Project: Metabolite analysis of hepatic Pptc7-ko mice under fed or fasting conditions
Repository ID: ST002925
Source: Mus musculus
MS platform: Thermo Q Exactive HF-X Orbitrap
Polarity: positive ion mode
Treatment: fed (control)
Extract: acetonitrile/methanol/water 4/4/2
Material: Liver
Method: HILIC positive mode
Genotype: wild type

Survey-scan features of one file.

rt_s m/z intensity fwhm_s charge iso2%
695 140.9948 4.4e5 4 - -
695 354.1210 4.1e5 4 - -
695 255.0267 2.9e5 4 - -
695 217.0710 2.6e5 5 - -
695 220.1180 4.9e5 4 - -
696 320.1704 2.8e6 4 1 -
696 132.0769 1.4e6 7 - -
696 112.0509 1.0e6 4 - -
696 90.0555 9.1e5 9 - -
696 247.1288 5.5e5 3 - -
696 229.1184 4.5e5 4 - -
696 780.5320 3.3e5 3 - -
696 142.0864 2.9e5 3 - -
696 234.0250 2.9e5 4 - -
696 83.0498 2.3e5 3 - -
696 213.1234 2.3e5 12 - -
697 114.0665 2.5e6 20 1 -
697 120.0658 1.3e6 4 - -
697 424.1022 1.2e6 4 1 -
697 247.0940 9.4e5 5 1 -
697 346.0410 6.1e5 4 - -
697 157.0972 5.2e5 4 - -
697 687.1174 4.5e5 2 - -
697 86.0970 3.4e5 4 - -
697 386.0472 2.5e6 4 1 -
697 214.1074 2.4e6 4 1 -
697 152.0567 1.6e6 4 - -
697 727.1239 1.0e6 3 - -
697 299.1212 8.5e5 4 - -
697 340.1602 6.2e5 4 - -
697 326.1236 4.8e5 8 - -
697 442.0428 3.4e5 4 - -
697 298.1409 3.3e5 6 - -
697 640.1977 3.1e5 2 - -
697 247.1657 2.8e5 8 - -
697 374.1570 2.3e5 4 - -
698 336.1653 2.0e6 6 1 -
698 190.1438 5.0e5 9 - -
699 257.8381 1.8e6 5 - -
699 621.1687 9.4e5 3 - -
699 234.0534 4.5e5 4 - -
699 643.1500 4.0e5 3 - -
700 258.3795 2.7e6 6 1 -
700 184.0733 1.6e6 6 1 -
700 318.0764 8.6e5 6 - -
700 257.8469 7.6e5 7 - -
700 400.0513 6.6e5 5 - -
700 555.1977 5.1e5 5 - -
700 380.1553 4.9e5 9 - -
700 289.1136 4.8e5 6 - -
700 635.1716 4.7e5 4 - -
700 256.0080 4.3e5 5 - -
700 338.0305 3.9e5 3 - -
700 260.2381 3.3e5 5 - -
700 296.0662 1.5e6 5 - -
700 124.9999 1.2e6 5 - -
700 257.0995 8.2e5 4 - -
700 86.0970 5.1e5 14 - -
700 257.8924 3.6e5 6 - -
700 221.0184 3.3e5 5 - -
701 243.0265 1.0e6 5 - -
701 266.1060 5.2e5 5 - -
701 362.0837 3.4e5 5 - -
701 657.1536 2.2e5 5 - -
702 414.0647 9.2e5 9 - -
702 218.9845 2.4e5 12 - -
702 374.1448 6.8e5 4 - -
702 369.2133 3.3e5 15 - -
703 263.1242 3.0e5 5 - -
704 344.1469 2.2e6 5 1 -
704 354.1394 1.4e6 12 - -
704 142.0864 7.3e5 5 1 -
704 183.9747 4.3e5 7 - -
704 205.0821 4.0e5 5 - -
704 229.1548 1.6e6 9 1 -
704 142.9482 9.0e5 9 - -
704 708.5119 6.7e5 6 1 -
704 159.1129 4.6e5 5 - -
704 157.0609 4.1e5 9 - -
704 262.9065 3.0e5 5 - -
704 750.5225 2.5e5 7 1 -
705 123.0555 2.6e6 36 1 -
705 130.0500 1.5e6 8 - -
705 191.0663 9.7e5 4 - -
705 90.0555 9.2e5 3 - -
705 144.9822 8.9e5 8 - -
705 111.0557 7.6e5 10 - -
705 357.2132 7.3e5 19 - -
705 288.2533 6.0e5 11 - -
705 261.4171 3.6e5 4 - -
705 260.8692 3.1e5 5 - -
705 125.0712 2.4e5 11 - -
706 231.0976 2.9e6 4 1 -
706 247.0939 9.2e5 9 1 -
706 146.0189 4.0e5 25 - -
706 689.2113 3.5e5 5 1 -
706 104.9928 1.2e6 20 - -
706 339.1217 3.6e5 4 - -
706 684.2558 2.8e5 5 1 -
706 226.0840 2.7e5 7 - -
706 444.0316 2.6e5 5 - -
707 654.1859 1.1e6 5 1 11
707 74.0971 9.3e5 9 - -
707 556.1380 9.2e5 4 1 -
707 283.0188 9.2e5 4 1 -
707 134.1177 8.1e5 9 1 -
707 98.9846 4.8e5 4 - -
707 314.1361 4.7e5 6 1 -
707 327.5964 4.6e5 5 2 -
707 76.0764 4.4e5 9 - -
707 460.2694 3.5e5 9 - -
708 308.0910 1.5e6 9 - -
708 225.0159 1.5e6 4 1 -
708 106.0867 1.4e6 12 - -
708 127.0392 1.1e6 4 - -
708 278.0635 6.2e5 4 - -
708 108.0560 5.5e5 9 - -
708 207.0054 5.1e5 4 - -
708 105.0428 5.0e5 5 - -
708 101.0714 5.0e5 10 - -
708 429.1868 4.8e5 3 1 -
708 140.0108 4.0e5 4 - -
708 69.0454 2.7e5 10 - -
708 309.1292 2.6e5 8 - -
708 213.1234 2.6e5 11 - -
708 249.1445 2.5e5 5 - -
708 83.0610 1.8e6 25 - -
708 229.1184 7.3e5 9 1 -
708 360.1417 5.6e5 4 1 -
708 464.0814 3.4e5 4 1 -
708 171.1128 2.6e5 7 - -
709 138.0581 2.0e6 7 1 3
709 100.0874 1.9e6 14 - -
709 511.0970 8.8e5 4 1 -
709 120.0478 5.6e5 8 - -
709 286.1396 4.9e5 6 - -
709 691.0626 4.2e5 7 1 -
709 79.9903 3.8e5 3 - -
709 148.0968 3.4e5 9 - -
710 360.1288 8.1e5 5 1 -
710 305.1454 2.9e5 3 - -
710 527.0704 2.4e5 5 - -
710 120.0810 2.2e5 11 - -
711 484.1167 6.9e5 4 1 -
711 673.0702 6.7e5 5 1 20
711 568.1380 6.3e5 4 1 -
711 212.0951 6.0e5 6 - -
711 565.1383 4.5e5 4 1 -
711 308.0816 3.4e5 3 2 -
711 199.9991 3.1e5 7 - -
711 280.1390 2.3e5 5 - -
712 110.0717 2.3e6 9 1 3
712 134.0813 2.1e6 3 - -
712 170.0924 1.3e6 9 1 -
712 744.0827 1.3e6 3 1 6
712 130.0864 1.0e6 4 1 -
712 116.0709 8.0e5 13 - -
712 242.1152 7.0e5 3 - -
712 561.1979 6.4e5 3 1 -
712 250.0510 5.2e5 4 - -
712 241.1548 4.1e5 13 - -
712 247.1288 3.4e5 4 - -
712 157.0743 3.2e5 5 - -
712 707.0343 3.0e5 4 1 62
712 98.0605 2.8e5 4 - -
712 657.1236 2.3e5 7 - -
712 231.1704 8.8e5 6 1 -
712 471.1402 2.5e5 4 - -
712 298.1873 2.3e5 3 - -
713 689.0712 9.0e5 3 1 -
713 673.0984 6.7e5 3 1 19
713 225.2074 5.5e5 14 1 -
713 711.0539 2.8e5 3 1 32
713 217.1547 2.5e5 4 - -
714 727.0274 4.0e5 4 1 31
714 96.9282 3.3e5 3 - -
715 311.1019 6.6e5 5 1 3
716 81.9885 3.7e5 4 - -
716 291.1297 3.1e5 5 - -
716 349.0579 2.8e5 4 - -
719 176.8940 4.5e5 12 - -
720 174.8960 3.0e6 12 - -
720 152.0221 4.2e5 12 - -
720 156.0421 1.1e6 16 - -
720 200.0683 1.0e6 10 1 -
720 453.1673 7.9e5 23 - -
720 250.8842 6.9e5 11 - -
720 310.8289 5.4e5 9 - -
720 231.9884 3.6e5 8 - -
720 392.9064 3.2e5 8 - -
720 138.9196 3.2e5 10 - -
721 394.0430 1.5e6 7 1 16
721 140.9364 7.8e5 5 - -
721 214.8499 5.0e5 10 - -
721 799.3869 4.3e5 8 - -
722 139.9147 2.8e6 12 - -
722 212.8518 2.2e6 10 - -
722 96.9282 9.7e5 11 - -
722 318.8788 4.9e5 5 - -
722 408.8059 4.6e5 5 - -
